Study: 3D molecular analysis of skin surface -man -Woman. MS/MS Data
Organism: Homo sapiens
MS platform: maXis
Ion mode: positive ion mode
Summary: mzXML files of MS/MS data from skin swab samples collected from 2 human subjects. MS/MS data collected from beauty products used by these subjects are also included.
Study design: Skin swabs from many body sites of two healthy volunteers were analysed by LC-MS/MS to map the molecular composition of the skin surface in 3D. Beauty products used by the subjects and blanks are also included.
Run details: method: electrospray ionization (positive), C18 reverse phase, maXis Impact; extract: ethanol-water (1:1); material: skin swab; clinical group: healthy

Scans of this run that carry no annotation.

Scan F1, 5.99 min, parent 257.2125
m/z = 257.2119; 255.1137; 238.2179; 237.2240; 223.2142; 219.2127; 205.2114; 185.1520; 185.0897; 178.9254; 151.1170; 137.1324; 127.1506; 102.0671
int = 645; 854; 613; 693; 532; 773; 500; 580; 999; 661; 790; 838; 806; 725

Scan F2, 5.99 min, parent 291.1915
m/z = 289.2051; 289.1065; 273.2208; 249.1466; 246.1931; 227.2103; 161.1371; 161.0942; 161.0614; 160.1323; 141.9658; 140.1081; 136.0857; 107.8632
int = 207; 189; 140; 244; 207; 207; 305; 286; 189; 999; 292; 207; 231; 299

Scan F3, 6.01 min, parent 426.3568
m/z = 426.3519; 424.1782; 420.1871; 404.2715; 385.2411; 385.1518; 333.1747; 312.1360; 307.2604; 257.0493; 243.1179; 187.1479; 129.9917; 104.1121
int = 999; 639; 336; 352; 328; 442; 360; 369; 549; 377; 336; 369; 311; 426

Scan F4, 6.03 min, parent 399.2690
m/z = 399.2691; 397.3628; 397.3251; 396.7999; 368.1736; 358.1463; 357.1483; 296.2950; 287.1345; 253.1524; 237.8344; 227.0726; 130.0667; 121.0675
int = 999; 153; 233; 147; 153; 328; 481; 610; 175; 153; 165; 156; 150; 175

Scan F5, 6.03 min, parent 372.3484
m/z = 330.1664; 329.2088; 318.3088; 315.1000; 312.0164; 307.1248; 289.0464; 288.3161; 283.2929; 282.2776; 253.2081; 238.1384; 231.0878; 134.1081
int = 774; 613; 661; 999; 613; 645; 757; 677; 838; 629; 790; 757; 613; 677

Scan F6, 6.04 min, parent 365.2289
m/z = 365.2299; 363.2829; 363.2180; 363.1752; 360.9047; 351.7235; 344.7010; 325.1408; 324.1872; 321.2342; 302.8879; 299.9614; 250.1468; 157.1980
int = 999; 265; 928; 318; 230; 168; 416; 310; 513; 336; 212; 274; 362; 389

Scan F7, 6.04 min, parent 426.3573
m/z = 426.3529; 369.1709; 369.1365; 357.1622; 351.1826; 309.2770; 291.1956; 272.1005; 254.2079; 176.1149; 159.1226; 133.1006; 126.0937; 115.0437
int = 999; 495; 444; 410; 401; 410; 401; 427; 435; 359; 504; 393; 521; 435

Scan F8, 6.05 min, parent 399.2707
m/z = 399.2733; 397.2791; 388.6786; 376.1088; 366.0417; 357.1467; 339.2246; 319.1577; 297.2992; 296.2953; 293.1684; 281.2597; 187.0471; 144.0746
int = 999; 374; 374; 258; 335; 509; 277; 271; 586; 902; 284; 329; 297; 303

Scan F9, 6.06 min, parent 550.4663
m/z = 550.4696; 548.3574; 547.3181; 539.9913; 529.2696; 511.3839; 504.4721; 473.2733; 389.2399; 357.7205; 355.1617; 287.1646; 246.1370; 102.0672
int = 999; 670; 621; 621; 779; 767; 889; 658; 573; 658; 609; 573; 621; 621

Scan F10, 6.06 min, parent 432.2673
m/z = 414.2276; 389.2792; 381.6522; 367.1457; 351.1375; 349.1319; 287.1815; 270.1832; 269.1754; 243.1701; 225.1522; 221.0461; 151.9795; 139.0736
int = 401; 429; 359; 999; 506; 999; 556; 556; 725; 415; 703; 415; 373; 352

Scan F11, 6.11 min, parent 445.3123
m/z = 445.3133; 443.2715; 443.2357; 427.3234; 382.2123; 369.2012; 365.0981; 359.2088; 357.2388; 355.1512; 311.7948; 276.1333; 271.0836; 194.0660
int = 999; 195; 237; 145; 145; 153; 149; 153; 168; 222; 218; 142; 145; 188

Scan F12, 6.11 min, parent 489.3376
m/z = 489.3327; 487.2949; 486.3819; 486.2326; 471.3055; 445.2010; 421.2523; 385.2258; 334.2324; 318.2234; 236.9879; 175.1153; 166.0806; 117.0739
int = 999; 142; 159; 146; 195; 172; 149; 175; 155; 152; 159; 155; 185; 192

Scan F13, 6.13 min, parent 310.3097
m/z = 310.3069; 308.3184; 308.2171; 291.1894; 267.1982; 250.1812; 237.0277; 191.1411; 171.8570; 156.0770; 145.9005; 142.9373; 135.0430; 98.9745
int = 999; 246; 158; 223; 214; 163; 167; 205; 177; 260; 218; 209; 218; 158

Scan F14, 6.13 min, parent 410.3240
m/z = 410.3268; 396.1849; 394.4597; 383.2361; 368.1465; 355.1488; 330.9150; 286.1369; 277.2256; 261.1816; 248.0860; 222.9705; 197.1304; 115.0543
int = 999; 282; 276; 241; 241; 282; 253; 241; 259; 364; 259; 247; 306; 359

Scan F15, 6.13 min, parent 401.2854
m/z = 399.3466; 399.3127; 382.2355; 381.3061; 371.6948; 309.1717; 298.3043; 283.2613; 252.1335; 238.2211; 223.2113; 171.9744; 163.0832; 145.9943
int = 359; 736; 350; 412; 350; 359; 421; 999; 394; 377; 430; 403; 430; 333

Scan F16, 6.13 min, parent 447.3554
m/z = 445.3644; 445.3008; 444.3747; 428.7479; 412.7059; 402.1731; 388.1765; 387.1694; 385.2682; 345.2625; 326.1693; 322.3227; 278.0447; 143.0849
int = 999; 746; 872; 647; 774; 718; 676; 633; 647; 718; 718; 746; 774; 619

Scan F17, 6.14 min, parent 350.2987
m/z = 348.2161; 336.3203; 320.3463; 319.1612; 317.2903; 313.1808; 299.0999; 290.0180; 285.1917; 263.1892; 237.1104; 201.1520; 160.1308; 156.0919
int = 596; 790; 483; 660; 741; 854; 580; 564; 483; 500; 644; 693; 999; 774

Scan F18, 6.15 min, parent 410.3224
m/z = 410.3182; 389.1807; 385.1942; 374.1927; 370.2724; 364.1895; 357.1633; 301.1616; 279.0742; 240.0274; 223.8985; 217.0196; 137.0718; 132.1012
int = 999; 316; 325; 383; 316; 483; 433; 308; 316; 366; 375; 466; 508; 316

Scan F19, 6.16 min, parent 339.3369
m/z = 339.3328; 337.2697; 337.2305; 337.1025; 300.1815; 299.1595; 296.2869; 296.1368; 274.1854; 273.1253; 221.1258; 187.8998; 168.9783; 117.1600
int = 512; 289; 337; 409; 271; 999; 566; 361; 313; 337; 253; 277; 271; 313

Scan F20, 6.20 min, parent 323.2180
m/z = 323.2162; 321.2664; 321.2396; 321.1487; 305.2235; 285.2762; 267.0782; 265.1174; 221.1351; 217.1872; 205.1120; 157.9700; 118.0170
int = 999; 385; 312; 104; 333; 323; 343; 520; 593; 479; 593; 291; 520

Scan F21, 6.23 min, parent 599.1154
m/z = 599.1213; 597.2397; 549.6260; 539.8346; 538.3144; 423.2688; 418.9969; 393.8675; 333.1481; 312.2099; 311.2282; 275.1423; 227.1956; 133.0855
int = 999; 477; 379; 398; 372; 307; 418; 313; 516; 327; 313; 327; 307; 300

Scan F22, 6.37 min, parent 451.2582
m/z = 451.2573; 449.2416; 435.2591; 416.1825; 391.1035; 361.3698; 360.1186; 315.1353; 227.2037; 197.1417; 187.1370; 180.0775; 164.8059; 125.0945
int = 999; 124; 94; 88; 90; 112; 98; 92; 106; 102; 84; 92; 130; 100

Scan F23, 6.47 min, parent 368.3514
m/z = 368.3553; 366.1567; 366.1334; 345.2081; 327.2083; 305.3273; 299.1618; 244.2235; 239.1311; 224.2084; 177.1092; 171.0283; 139.1534; 109.1007
int = 999; 187; 338; 263; 410; 179; 167; 183; 299; 187; 171; 159; 267; 155

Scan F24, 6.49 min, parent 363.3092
m/z = 363.3107; 361.2280; 349.2753; 319.6734; 301.1398; 283.2658; 267.2438; 257.1384; 234.7292; 201.1831; 169.1932; 163.0705; 159.1149; 148.0478
int = 428; 560; 439; 538; 999; 450; 626; 439; 395; 461; 362; 637; 505; 538

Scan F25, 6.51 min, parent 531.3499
m/z = 531.3483; 529.8171; 529.3703; 529.3087; 349.2270; 311.2012; 292.2355; 287.1444; 275.1322; 253.2155; 188.0992; 186.1120; 159.1024; 148.9233
int = 999; 156; 121; 136; 94; 88; 113; 98; 88; 100; 98; 88; 96; 94

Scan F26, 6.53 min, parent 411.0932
m/z = 411.0932; 409.2283; 404.6555; 395.2824; 371.1582; 369.1586; 304.1220; 297.1723; 223.1312; 195.0959; 150.0353; 145.1036; 133.0729; 101.0643
int = 999; 95; 91; 95; 96; 149; 106; 108; 87; 106; 102; 98; 96; 83

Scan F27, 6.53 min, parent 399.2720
m/z = 399.2710; 366.3693; 344.0028; 316.2773; 309.2734; 273.9517; 258.8807; 258.1479; 228.1443; 208.1096; 188.0173; 168.8362; 111.0761; 90.0973
int = 999; 78; 71; 82; 171; 69; 112; 96; 75; 91; 114; 71; 82; 114

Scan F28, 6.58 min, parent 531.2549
m/z = 531.2576; 529.6068; 456.2713; 452.3642; 451.3653; 372.2365; 354.0977; 283.1724; 279.8200; 257.2454; 238.0340; 196.0842; 173.0987; 166.0961
int = 999; 98; 105; 300; 289; 113; 103; 257; 120; 192; 92; 94; 96; 116

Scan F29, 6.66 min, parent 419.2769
m/z = 419.2769; 417.3743; 416.3767; 401.8024; 393.1528; 373.2353; 305.9888; 305.2442; 284.2685; 283.2627; 216.1911; 210.1243; 146.1195; 103.0427
int = 999; 134; 78; 51; 42; 46; 52; 48; 43; 70; 43; 63; 61; 50

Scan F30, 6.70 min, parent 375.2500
m/z = 375.2510; 373.2736; 373.2390; 372.2400; 358.4135; 346.1915; 329.2159; 311.2925; 311.1346; 295.0867; 288.7182; 273.1913; 212.8157; 195.0321
int = 999; 64; 64; 59; 70; 54; 63; 63; 69; 77; 60; 71; 60; 51
